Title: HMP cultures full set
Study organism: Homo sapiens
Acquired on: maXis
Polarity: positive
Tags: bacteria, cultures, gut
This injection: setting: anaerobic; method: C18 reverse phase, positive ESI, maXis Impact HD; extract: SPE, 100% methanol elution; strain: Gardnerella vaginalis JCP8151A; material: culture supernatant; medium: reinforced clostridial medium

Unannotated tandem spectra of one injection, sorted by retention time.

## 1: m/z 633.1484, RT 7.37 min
- Strong: 633.152
- Weak: 630.401; 477.050; 414.902; 374.091; 373.105; 372.101; 371.096; 357.068; 341.248; 298.799; 297.082; 285.006; 281.062; 265.045; 265.015; 231.009; 225.058; 224.065; 223.066; 183.058; 146.962

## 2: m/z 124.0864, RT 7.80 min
- Strong: 124.087
- Weak: 83.060

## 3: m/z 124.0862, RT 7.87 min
- Strong: 124.086
- Weak: 83.060

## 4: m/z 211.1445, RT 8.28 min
- Strong: 211.146
- Weak: 185.163; 183.154; 166.121; 153.088; 152.046; 140.137; 114.086; 109.105; 98.057; 86.097

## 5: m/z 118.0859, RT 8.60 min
- Strong: 118.085
- Weak: 104.937

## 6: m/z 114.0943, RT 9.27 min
- Strong: 114.095
- Weak: 97.052; 86.063; 74.942

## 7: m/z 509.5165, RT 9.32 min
- Strong: 509.517; 299.315; 282.288; 271.280; 254.258
- Medium: 310.317; 283.286; 281.305; 272.283; 255.260; 253.273; 226.224
- Weak: 452.291; 328.343; 327.349; 300.316; 284.280; 244.251; 243.245; 225.237; 198.088; 109.089

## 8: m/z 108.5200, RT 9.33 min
- Strong: 108.086
- Medium: 108.058

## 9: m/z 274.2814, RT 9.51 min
- Strong: 274.282
- Weak: 257.289; 228.164; 214.103; 175.103; 155.024; 152.155; 121.075

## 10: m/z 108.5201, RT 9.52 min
- Strong: 100.521

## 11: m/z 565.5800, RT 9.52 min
- Strong: 565.583; 310.318; 282.286
- Medium: 327.344; 311.323; 309.335; 299.312
- Weak: 562.355; 328.347; 312.325; 300.317; 284.293; 283.285; 281.300

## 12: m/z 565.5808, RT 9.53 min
- Strong: 565.580; 310.319; 299.315; 282.287
- Medium: 327.343; 311.322; 309.336; 283.290; 281.304
- Weak: 548.577; 547.569; 328.349; 300.317; 284.294
